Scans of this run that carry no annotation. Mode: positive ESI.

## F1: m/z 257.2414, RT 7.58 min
189.159[1.000] 117.089[0.975] 85.105[0.942] 167.141[0.777] 219.214[0.735] 127.110[0.678]
203.004[0.595] 96.091[0.587] 160.972[0.562] 239.102[0.405] 243.103[0.215] 135.117[0.157]

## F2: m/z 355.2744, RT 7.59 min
331.305[1.000] 127.111[0.853] 155.141[0.562] 313.288[0.330] 96.090[0.201] 314.297[0.180]
155.115[0.160] 229.203[0.150] 99.062[0.145] 332.310[0.145] 137.129[0.141] 104.058[0.130]
155.176[0.129] 336.314[0.129] 285.000[0.127] 333.282[0.120] 331.917[0.115] 198.230[0.111]
249.252[0.111] 139.144[0.106] 95.085[0.105] 109.101[0.102] 154.107[0.102] 310.205[0.102]
117.092[0.096] 184.949[0.093] 115.058[0.087] 295.279[0.085]

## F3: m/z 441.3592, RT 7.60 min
231.210[1.000] 439.306[0.739] 235.167[0.700] 362.288[0.700] 206.193[0.583] 177.110[0.572]
405.344[0.544] 135.090[0.528] 398.938[0.522] 111.044[0.516] 253.223[0.511] 377.223[0.511]
152.098[0.500] 147.077[0.472] 362.145[0.466] 247.247[0.461] 425.327[0.450] 121.100[0.444]
220.196[0.439] 333.194[0.433] 85.100[0.428] 188.103[0.428] 327.200[0.422] 133.085[0.411]
269.212[0.405] 420.374[0.400] 402.211[0.389] 356.865[0.378]

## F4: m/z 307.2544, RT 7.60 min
95.082[1.000] 113.057[0.915] 272.243[0.877] 215.174[0.783] 266.106[0.764] 163.148[0.745]
169.118[0.745] 207.215[0.717] 165.149[0.670] 175.131[0.651] 271.238[0.547] 167.104[0.528]
262.262[0.519] 105.067[0.377] 263.002[0.368] 228.886[0.358] 120.085[0.113]

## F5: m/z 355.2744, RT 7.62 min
331.299[1.000] 332.303[0.346] 313.299[0.234] 353.286[0.140] 353.254[0.120] 127.969[0.109]
97.103[0.106] 101.044[0.103] 127.105[0.096] 293.235[0.089] 111.068[0.085] 331.259[0.084]
341.216[0.081] 338.317[0.072] 295.279[0.069] 333.286[0.069] 267.242[0.066] 336.304[0.066]
99.059[0.064] 331.354[0.060] 296.288[0.057] 155.139[0.055] 298.252[0.050] 117.073[0.038]
272.851[0.033] 313.267[0.024]

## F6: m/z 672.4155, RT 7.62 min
669.955[1.000] 670.457[0.673] 669.444[0.550] 333.190[0.501] 628.919[0.356] 639.939[0.354]
89.060[0.309] 628.406[0.247] 377.219[0.231] 164.985[0.211] 670.525[0.211] 429.123[0.207]
461.285[0.192] 634.913[0.192] 189.090[0.185] 249.167[0.181] 474.268[0.181] 283.265[0.180]
601.372[0.180] 527.357[0.178] 395.258[0.174] 499.305[0.174] 266.157[0.171] 133.082[0.167]
668.446[0.167] 221.138[0.163] 267.180[0.162] 527.816[0.160]

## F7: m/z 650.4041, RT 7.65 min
647.473[1.000] 648.478[0.956] 313.167[0.566] 647.934[0.563] 372.204[0.421] 133.089[0.377]
331.178[0.368] 395.223[0.319] 329.181[0.315] 311.170[0.311] 587.423[0.264] 134.089[0.257]
396.218[0.253] 588.418[0.251] 217.139[0.242] 573.445[0.242] 310.165[0.235] 606.397[0.228]
248.063[0.220] 298.168[0.220] 608.433[0.220] 332.196[0.213] 89.059[0.211] 337.234[0.206]
354.193[0.206] 633.578[0.206] 183.050[0.204] 185.014[0.204]

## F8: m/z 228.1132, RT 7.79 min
201.194[1.000] 204.970[0.990] 186.947[0.918] 154.990[0.794] 143.122[0.711] 119.976[0.691]

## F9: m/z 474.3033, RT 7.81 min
232.129[1.000] 318.196[0.858] 133.084[0.843] 205.152[0.843] 131.108[0.806] 89.061[0.746]
471.320[0.746] 139.146[0.716] 427.294[0.716] 437.243[0.671] 463.322[0.612] 471.834[0.597]
97.093[0.589] 147.051[0.574] 265.160[0.574] 414.293[0.567] 317.226[0.560] 334.189[0.560]
285.244[0.537] 304.076[0.530] 98.068[0.522] 130.082[0.500] 413.220[0.500] 322.738[0.485]
413.345[0.478] 441.310[0.478] 472.299[0.470] 291.205[0.462]

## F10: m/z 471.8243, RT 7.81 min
89.059[1.000] 161.118[0.696] 357.349[0.667] 362.236[0.667] 115.075[0.619] 87.083[0.572]
197.152[0.572] 189.229[0.554] 118.093[0.548] 177.108[0.524] 219.125[0.518] 127.145[0.512]
442.339[0.500] 117.095[0.494] 405.961[0.494] 147.113[0.482] 261.199[0.482] 177.130[0.464]
147.099[0.452] 351.202[0.452] 322.237[0.446] 224.125[0.441] 191.131[0.435] 453.348[0.435]
203.191[0.429] 446.252[0.423] 215.994[0.411] 377.214[0.399]

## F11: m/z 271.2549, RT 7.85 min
126.100[1.000] 165.172[0.727] 85.098[0.706] 191.018[0.664] 213.045[0.553] 111.078[0.525]
159.114[0.504] 212.112[0.504] 115.069[0.497] 153.127[0.475] 253.257[0.475] 189.163[0.427]
117.095[0.357] 201.177[0.231]

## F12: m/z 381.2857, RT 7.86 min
326.718[1.000] 112.093[0.906] 360.725[0.812] 183.112[0.581] 327.214[0.556] 215.181[0.427]
205.157[0.385] 139.982[0.316] 360.192[0.273]

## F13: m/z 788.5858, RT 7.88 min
184.070[1.000] 786.558[0.991] 691.508[0.957] 215.023[0.898] 489.302[0.873] 240.165[0.788]
293.979[0.780] 221.150[0.763] 117.090[0.754] 310.279[0.746] 124.086[0.729] 177.112[0.712]
678.432[0.695] 699.475[0.695] 491.336[0.670] 289.217[0.636] 330.758[0.627] 705.525[0.627]
117.158[0.619] 621.606[0.619] 353.217[0.602] 743.190[0.576] 271.264[0.568] 633.398[0.568]
785.970[0.560] 131.111[0.551] 756.376[0.551] 560.435[0.526]

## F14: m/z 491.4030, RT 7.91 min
489.358[1.000] 175.134[0.807] 107.034[0.693] 435.227[0.578] 359.281[0.560] 271.106[0.542]
133.085[0.512] 83.018[0.506] 489.275[0.506] 82.934[0.470] 217.159[0.446] 374.729[0.446]
384.771[0.434] 140.065[0.422] 315.232[0.410] 475.374[0.410] 325.184[0.392] 363.263[0.374]
184.106[0.362] 302.184[0.337] 413.397[0.325] 342.763[0.319] 430.308[0.319] 475.276[0.313]
279.007[0.307] 144.117[0.301] 474.322[0.295] 413.196[0.283]

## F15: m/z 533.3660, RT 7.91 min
531.346[1.000] 530.407[0.598] 447.275[0.459] 254.829[0.339] 129.130[0.332] 321.230[0.329]
169.065[0.320] 531.433[0.316] 531.399[0.297] 103.074[0.291] 313.179[0.291] 184.887[0.272]
377.322[0.272] 381.296[0.272] 497.384[0.272] 255.158[0.259] 531.277[0.259] 507.306[0.256]
531.853[0.256] 265.120[0.253] 378.223[0.237] 185.194[0.228] 522.503[0.228] 374.218[0.221]
140.069[0.215] 489.314[0.209] 373.212[0.203] 85.095[0.199]

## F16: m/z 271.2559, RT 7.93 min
271.258[1.000] 195.192[0.122] 219.194[0.111] 193.202[0.094] 109.103[0.093] 253.248[0.089]

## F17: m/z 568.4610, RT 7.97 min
551.449[1.000] 566.626[0.312] 177.112[0.303] 552.449[0.298] 553.453[0.135] 89.062[0.113]
133.088[0.099] 269.284[0.094] 269.868[0.081] 313.311[0.077] 327.227[0.077] 162.121[0.074]
225.256[0.074] 314.307[0.073] 566.381[0.070] 173.131[0.068] 551.510[0.064] 522.225[0.063]
141.125[0.062] 562.622[0.062] 566.570[0.060] 169.197[0.059] 103.074[0.059] 327.177[0.059]
115.110[0.057] 223.148[0.054] 85.101[0.049] 320.300[0.049]

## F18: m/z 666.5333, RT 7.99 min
145.122[1.000] 649.523[0.223] 289.241[0.203] 217.180[0.168] 650.531[0.101] 361.302[0.072]
146.130[0.070] 505.413[0.069] 433.358[0.056] 290.233[0.045] 663.416[0.042] 291.249[0.042]
664.460[0.038] 651.511[0.037] 577.467[0.033] 145.150[0.032] 506.410[0.029] 115.078[0.025]
271.155[0.025] 179.180[0.025] 117.091[0.024] 362.286[0.024] 323.192[0.024] 239.150[0.023]
263.190[0.023] 171.135[0.023] 500.094[0.023] 243.166[0.022]

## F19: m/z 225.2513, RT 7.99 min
113.133[1.000] 85.099[0.906] 200.974[0.882] 137.965[0.361] 140.994[0.250] 138.963[0.241]
84.940[0.239] 165.955[0.224] 143.932[0.218] 202.969[0.209] 111.112[0.182] 141.155[0.182]
182.965[0.139] 183.961[0.135] 165.161[0.117] 157.981[0.109] 155.186[0.098] 147.914[0.079]

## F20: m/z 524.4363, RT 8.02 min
522.594[1.000] 507.433[0.418] 524.443[0.366] 508.438[0.335] 161.120[0.314] 481.369[0.310]
521.594[0.294] 445.883[0.229] 270.283[0.219] 391.930[0.219] 225.260[0.215] 134.093[0.213]
211.026[0.210] 522.865[0.190] 346.194[0.188] 481.420[0.181] 259.140[0.170] 190.086[0.167]
299.362[0.165] 283.162[0.156] 442.065[0.156] 296.322[0.149] 206.139[0.131] 167.884[0.127]
399.301[0.127] 515.858[0.127] 191.132[0.124] 265.169[0.124]

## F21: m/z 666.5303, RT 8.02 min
145.125[1.000] 663.433[0.746] 650.527[0.696] 648.522[0.559] 410.032[0.538] 643.709[0.528]
663.948[0.523] 499.260[0.497] 321.987[0.452] 121.011[0.437] 309.276[0.396] 370.741[0.376]
622.020[0.376] 505.074[0.371] 189.112[0.361] 215.197[0.361] 369.260[0.361] 483.851[0.361]
329.159[0.355] 406.366[0.355] 603.904[0.355] 269.188[0.350] 329.191[0.335] 87.078[0.330]
289.245[0.330] 391.303[0.325] 363.189[0.320] 541.358[0.320]

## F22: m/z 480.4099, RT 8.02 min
463.400[1.000] 239.145[0.908] 133.086[0.714] 480.413[0.612] 177.109[0.582] 240.166[0.500]
374.109[0.475] 195.118[0.424] 167.181[0.383] 372.363[0.383] 361.158[0.373] 363.040[0.352]
435.345[0.347] 215.127[0.342] 383.314[0.342] 478.427[0.337] 438.819[0.326] 464.396[0.326]
290.936[0.311] 381.275[0.296] 469.302[0.296] 465.394[0.291] 306.823[0.271] 342.018[0.255]
357.336[0.250] 439.141[0.240] 218.907[0.235] 262.058[0.219]

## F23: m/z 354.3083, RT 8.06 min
331.301[1.000] 313.294[0.343] 332.312[0.303] 99.061[0.200] 113.080[0.167] 77.005[0.098]
117.073[0.093] 111.066[0.071] 314.293[0.067] 118.070[0.059] 299.031[0.057] 111.117[0.056]
265.187[0.056] 215.198[0.055] 327.663[0.050] 213.174[0.050] 296.154[0.050] 115.060[0.047]
257.227[0.045] 287.867[0.045] 115.125[0.044] 141.106[0.044] 101.038[0.039] 247.216[0.039]
295.271[0.039] 352.357[0.038] 333.303[0.037] 336.307[0.037]

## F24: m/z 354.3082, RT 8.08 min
331.302[1.000] 313.291[0.309] 332.304[0.202] 99.060[0.122] 314.294[0.117] 97.101[0.061]
331.824[0.052] 127.091[0.045] 333.304[0.044] 111.061[0.041] 315.294[0.040] 83.089[0.039]
89.038[0.038] 109.130[0.037] 113.070[0.035] 107.054[0.034] 193.201[0.034] 337.304[0.033]
293.298[0.032] 97.054[0.031] 98.054[0.030] 193.128[0.030] 259.175[0.029] 76.996[0.027]
103.061[0.027] 203.186[0.026] 295.290[0.026] 170.095[0.025]

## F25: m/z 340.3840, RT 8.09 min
338.338[1.000] 253.140[0.988] 338.847[0.747] 293.126[0.530] 298.124[0.530] 240.228[0.518]

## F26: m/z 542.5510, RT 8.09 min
514.261[1.000] 423.304[0.741] 424.307[0.718] 535.301[0.606] 539.662[0.570] 515.246[0.535]
540.398[0.517] 254.058[0.506] 447.190[0.500] 142.917[0.471] 500.874[0.453] 248.074[0.447]
103.037[0.441] 186.153[0.441] 315.288[0.435] 475.261[0.423] 371.279[0.418] 101.105[0.412]
187.976[0.412] 503.238[0.394] 514.305[0.394] 267.190[0.388] 291.281[0.388] 298.346[0.382]
505.183[0.382] 468.257[0.376] 282.272[0.353] 426.330[0.341]

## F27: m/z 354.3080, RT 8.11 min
331.302[1.000] 332.308[0.187] 113.077[0.117] 314.301[0.116] 131.086[0.099] 129.075[0.093]
149.101[0.056] 147.089[0.053] 233.193[0.051] 313.290[0.051] 104.051[0.050] 125.076[0.050]
111.062[0.048] 127.151[0.046] 333.300[0.044] 99.056[0.040] 161.105[0.039] 146.106[0.037]
139.146[0.037] 75.025[0.035] 142.068[0.035] 296.285[0.034] 337.313[0.034] 170.131[0.032]
97.046[0.032] 166.099[0.032] 295.285[0.032] 331.383[0.029]

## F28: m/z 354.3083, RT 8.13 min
331.303[1.000] 313.293[0.293] 332.306[0.199] 336.302[0.098] 111.064[0.082] 131.094[0.076]
117.075[0.072] 99.063[0.067] 147.079[0.052] 314.294[0.052] 113.078[0.051] 127.095[0.049]
295.283[0.046] 125.082[0.046] 333.312[0.041] 181.125[0.040] 118.074[0.036] 125.136[0.036]
131.081[0.035] 77.019[0.033] 115.069[0.033] 349.314[0.033] 253.274[0.033] 335.302[0.033]
336.268[0.032] 231.211[0.031] 331.907[0.028] 315.298[0.027]

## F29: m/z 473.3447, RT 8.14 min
117.094[1.000] 115.112[0.598] 173.157[0.508] 175.134[0.448] 407.300[0.349] 116.112[0.339]
383.350[0.329] 233.179[0.319] 191.077[0.316] 228.118[0.299] 258.992[0.296] 261.198[0.296]
187.127[0.276] 234.176[0.269] 273.233[0.252] 118.095[0.223] 433.257[0.216] 131.081[0.213]
157.035[0.213] 357.316[0.213] 217.946[0.206] 234.203[0.196] 471.186[0.196] 289.198[0.186]
248.814[0.179] 440.360[0.173] 225.105[0.169] 173.110[0.163]

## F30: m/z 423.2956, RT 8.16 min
107.086[1.000] 205.194[1.000] 169.104[0.917] 421.372[0.877] 147.116[0.773] 407.385[0.743]
271.245[0.680] 302.299[0.680] 281.293[0.629] 265.009[0.619] 279.193[0.619] 336.131[0.619]
395.338[0.598] 229.194[0.588] 179.171[0.577] 360.775[0.505] 402.233[0.464] 363.302[0.402]
421.284[0.330] 178.881[0.299] 315.854[0.268] 99.104[0.186] 351.802[0.175] 174.135[0.113]

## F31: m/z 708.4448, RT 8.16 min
705.991[1.000] 706.500[0.346] 705.448[0.322] 177.111[0.270] 706.451[0.247] 144.070[0.239]
147.101[0.237] 323.270[0.224] 133.087[0.212] 248.076[0.210] 341.341[0.209] 89.058[0.207]
330.230[0.205] 229.215[0.199] 148.048[0.189] 529.326[0.185] 641.452[0.185] 221.142[0.180]
381.303[0.174] 697.460[0.174] 427.287[0.172] 276.151[0.168] 655.368[0.168] 301.281[0.166]
103.077[0.158] 218.132[0.156] 178.114[0.152] 227.201[0.151]

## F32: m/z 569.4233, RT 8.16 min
261.222[1.000] 319.266[0.265] 566.627[0.223] 193.120[0.199] 567.629[0.161] 320.275[0.154]
127.150[0.129] 262.222[0.112] 269.173[0.084] 566.693[0.082] 117.088[0.077] 89.057[0.075]
321.269[0.073] 99.088[0.072] 385.743[0.072] 320.222[0.071] 251.119[0.069] 151.081[0.068]
251.180[0.067] 119.045[0.065] 175.135[0.063] 177.130[0.063] 228.119[0.063] 567.661[0.063]
338.222[0.061] 211.093[0.057] 487.259[0.055] 377.296[0.054]

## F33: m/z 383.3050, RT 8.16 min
363.338[1.000] 169.083[0.758] 150.137[0.606] 111.080[0.583] 296.873[0.523] 359.302[0.417]
282.823[0.386] 338.332[0.379] 271.911[0.227]

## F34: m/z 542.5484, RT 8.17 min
298.350[1.000] 280.707[0.725] 315.280[0.696] 500.363[0.681] 205.145[0.660] 257.215[0.645]
111.114[0.623] 104.047[0.587] 80.947[0.544] 539.866[0.544] 118.088[0.529] 402.266[0.515]
540.367[0.515] 431.273[0.486] 465.383[0.442] 423.309[0.377] 507.331[0.377] 499.336[0.370]
540.459[0.370] 288.866[0.275] 537.800[0.261] 540.587[0.232] 487.812[0.218] 87.055[0.203]
291.116[0.203] 489.504[0.203] 484.088[0.181]

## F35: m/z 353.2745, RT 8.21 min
331.306[1.000] 332.305[0.498] 113.078[0.459] 285.253[0.351] 349.317[0.351] 99.062[0.274]
351.248[0.274] 251.271[0.240] 147.081[0.237] 98.065[0.234] 313.293[0.234] 336.298[0.231]
79.020[0.225] 175.135[0.225] 233.118[0.200] 351.200[0.172] 315.142[0.166] 230.070[0.154]
253.067[0.151] 317.286[0.151] 332.036[0.151] 314.323[0.086] 332.690[0.074] 315.312[0.071]
314.290[0.034]

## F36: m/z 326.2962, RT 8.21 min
285.279[1.000] 267.270[0.357] 286.289[0.100] 268.273[0.069] 249.260[0.059] 324.335[0.053]
109.103[0.048] 137.133[0.047] 117.089[0.044] 97.098[0.043] 123.115[0.041] 95.086[0.039]
303.289[0.039] 103.082[0.036] 83.084[0.032] 93.071[0.031] 121.091[0.031] 113.132[0.029]
135.115[0.029] 101.059[0.029] 141.164[0.028] 226.214[0.027] 125.093[0.026] 267.121[0.026]
284.918[0.026] 136.118[0.025] 207.206[0.025] 303.346[0.024]

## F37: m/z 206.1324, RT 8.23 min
170.118[1.000] 188.129[0.677] 147.092[0.260] 102.054[0.251] 187.086[0.182]

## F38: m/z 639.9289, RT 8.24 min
637.154[1.000] 273.187[0.400] 609.412[0.354] 637.463[0.350] 533.315[0.335] 638.139[0.331]
481.308[0.327] 598.881[0.319] 370.281[0.312] 203.093[0.308] 213.140[0.308] 505.349[0.308]
442.282[0.300] 637.387[0.273] 380.286[0.269] 459.825[0.265] 177.110[0.258] 423.257[0.254]
613.339[0.254] 237.103[0.250] 622.629[0.250] 469.382[0.242] 623.617[0.227] 117.090[0.215]
293.189[0.215] 313.195[0.215] 339.856[0.215]

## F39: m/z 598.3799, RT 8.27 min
595.928[1.000] 565.895[0.746] 596.430[0.605] 276.157[0.523] 419.224[0.466] 565.399[0.451]
320.018[0.412] 569.309[0.412] 342.198[0.408] 97.103[0.362] 297.006[0.355] 566.405[0.351]
199.125[0.344] 155.184[0.337] 133.084[0.330] 341.314[0.326] 519.298[0.326] 595.571[0.294]
441.335[0.279] 427.142[0.269] 167.094[0.265] 403.302[0.265] 582.812[0.262] 110.071[0.258]
358.726[0.258] 316.271[0.254] 351.201[0.244] 518.677[0.244]

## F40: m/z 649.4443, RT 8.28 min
647.500[1.000] 429.288[0.512] 211.255[0.472] 646.493[0.449] 590.288[0.433] 646.452[0.433]
191.122[0.357] 255.153[0.345] 591.330[0.341] 184.882[0.337] 133.082[0.317] 473.329[0.317]
143.091[0.309] 287.155[0.305] 269.137[0.302] 289.804[0.298] 629.329[0.293] 101.056[0.274]
177.090[0.274] 309.200[0.274] 228.117[0.270] 408.830[0.270] 389.083[0.262] 576.381[0.258]
647.431[0.246] 529.389[0.230] 554.372[0.222] 589.387[0.222]

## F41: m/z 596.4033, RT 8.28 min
593.504[1.000] 103.077[0.651] 587.418[0.646] 461.775[0.631] 355.079[0.536] 133.099[0.517]
243.133[0.488] 594.498[0.488] 151.103[0.479] 554.467[0.455] 587.885[0.440] 565.400[0.431]
177.113[0.411] 584.920[0.407] 427.298[0.402] 227.199[0.392] 257.140[0.383] 586.911[0.383]
245.157[0.373] 311.303[0.368] 281.047[0.354] 507.265[0.340] 176.961[0.330] 227.127[0.330]
299.066[0.330] 516.399[0.330] 593.408[0.330] 458.773[0.325]

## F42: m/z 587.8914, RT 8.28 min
554.380[1.000] 271.205[0.842] 261.238[0.792] 341.314[0.784] 584.888[0.777] 316.224[0.770]
336.256[0.763] 109.065[0.727] 456.191[0.720] 224.166[0.684] 571.853[0.676] 329.801[0.648]
320.162[0.626] 145.062[0.619] 133.085[0.597] 290.221[0.597] 421.155[0.597] 478.333[0.597]
505.289[0.590] 89.050[0.576] 184.119[0.576] 124.090[0.568] 298.153[0.561] 443.236[0.554]
327.208[0.540] 585.878[0.533] 586.382[0.525] 271.277[0.489]

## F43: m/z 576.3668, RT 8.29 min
574.420[1.000] 177.110[0.838] 569.316[0.802] 221.139[0.788] 133.086[0.617] 379.011[0.599]
137.087[0.527] 185.080[0.522] 375.199[0.505] 565.891[0.486] 573.920[0.478] 85.099[0.455]
317.027[0.437] 157.086[0.414] 237.056[0.414] 206.065[0.405] 270.221[0.401] 360.201[0.396]
320.171[0.387] 531.443[0.387] 220.143[0.383] 185.188[0.365] 269.244[0.360] 456.331[0.351]
566.434[0.333] 179.111[0.329] 184.984[0.306] 398.849[0.302]

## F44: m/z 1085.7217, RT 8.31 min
1083.782[1.000] 618.868[0.931] 188.036[0.844] 735.762[0.835] 177.109[0.774] 358.300[0.722]
531.353[0.591] 1025.726[0.574] 1083.555[0.565] 1083.736[0.548] 706.410[0.504] 1021.748[0.504]
1083.004[0.496] 868.694[0.478] 568.921[0.469] 569.363[0.469] 989.701[0.469] 557.994[0.452]
408.931[0.443] 1058.555[0.443] 733.916[0.426] 1042.018[0.426] 1081.563[0.426] 380.935[0.417]
926.626[0.417] 304.141[0.409] 403.703[0.409] 459.976[0.400]

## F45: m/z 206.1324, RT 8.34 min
188.129[1.000] 102.054[0.815] 189.126[0.649]

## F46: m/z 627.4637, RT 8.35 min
261.221[1.000] 319.260[0.680] 262.220[0.258] 320.267[0.255] 377.300[0.204] 127.147[0.181]
251.183[0.133] 193.121[0.115] 175.131[0.104] 309.210[0.103] 625.006[0.099] 135.079[0.089]
257.149[0.088] 355.061[0.088] 446.115[0.083] 283.055[0.083] 157.147[0.079] 301.253[0.079]
445.121[0.079] 245.179[0.076] 291.285[0.072] 319.365[0.072] 358.229[0.068] 493.388[0.068]
132.989[0.066] 194.118[0.066] 223.064[0.066] 299.059[0.063]

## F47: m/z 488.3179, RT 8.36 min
133.085[1.000] 89.058[0.821] 486.358[0.746] 380.285[0.728] 481.266[0.700] 136.092[0.659]
477.345[0.630] 478.344[0.607] 153.167[0.584] 155.178[0.566] 166.090[0.566] 85.101[0.543]
98.984[0.543] 155.097[0.491] 199.132[0.480] 111.044[0.463] 151.094[0.463] 446.784[0.439]
117.114[0.433] 227.240[0.428] 362.220[0.428] 399.995[0.428] 177.115[0.422] 358.769[0.410]
219.144[0.405] 379.172[0.405] 394.204[0.393] 477.837[0.393]

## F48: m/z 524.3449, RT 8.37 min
522.592[1.000] 508.416[0.210] 298.347[0.171] 352.893[0.161] 345.222[0.158] 487.329[0.158]
300.794[0.156] 233.112[0.153] 345.312[0.144] 175.143[0.141] 441.345[0.141] 442.312[0.139]
236.178[0.131] 513.859[0.129] 97.103[0.124] 190.907[0.124] 491.390[0.112] 221.219[0.110]
521.365[0.102] 486.277[0.100] 360.323[0.093] 342.785[0.090] 465.898[0.087] 369.252[0.085]
467.383[0.080] 198.151[0.073]

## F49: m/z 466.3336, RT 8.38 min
89.061[1.000] 221.141[0.821] 133.083[0.777] 146.095[0.594] 177.107[0.594] 329.684[0.529]
238.169[0.520] 309.188[0.467] 459.277[0.394] 404.214[0.386] 155.102[0.382] 264.147[0.354]
199.130[0.350] 263.192[0.350] 287.232[0.350] 429.783[0.350] 224.052[0.346] 413.811[0.333]
459.191[0.325] 267.162[0.305] 107.019[0.301] 156.183[0.301] 298.345[0.301] 299.078[0.297]
304.259[0.297] 407.318[0.293] 99.043[0.276] 341.346[0.276]

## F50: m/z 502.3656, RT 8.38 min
117.091[1.000] 101.099[0.740] 233.176[0.704] 476.399[0.504] 193.087[0.456] 499.336[0.404]
175.137[0.388] 167.924[0.380] 228.121[0.348] 485.199[0.300] 140.943[0.296] 415.320[0.292]
270.063[0.268] 247.055[0.264] 400.731[0.260] 437.723[0.240] 368.279[0.232] 412.216[0.228]
456.770[0.216] 103.068[0.200] 467.171[0.196] 459.094[0.192] 481.223[0.192] 115.109[0.184]
316.138[0.184] 320.762[0.160] 419.372[0.160] 357.288[0.148]

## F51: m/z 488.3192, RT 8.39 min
119.952[1.000] 468.426[0.879] 99.073[0.869] 103.073[0.838] 164.116[0.758] 222.141[0.758]
161.119[0.727] 202.166[0.707] 482.286[0.697] 149.071[0.646] 115.078[0.606] 309.944[0.586]
405.065[0.576] 203.975[0.556] 377.207[0.546] 404.722[0.546] 417.239[0.546] 468.749[0.535]
447.283[0.505] 457.324[0.455] 230.004[0.404] 360.320[0.313] 302.789[0.303] 429.380[0.172]

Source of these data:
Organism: Homo sapiens
Acquired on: maXis
Preparation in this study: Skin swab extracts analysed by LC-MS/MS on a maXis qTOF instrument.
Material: skin swab extract
Title: skin swabs
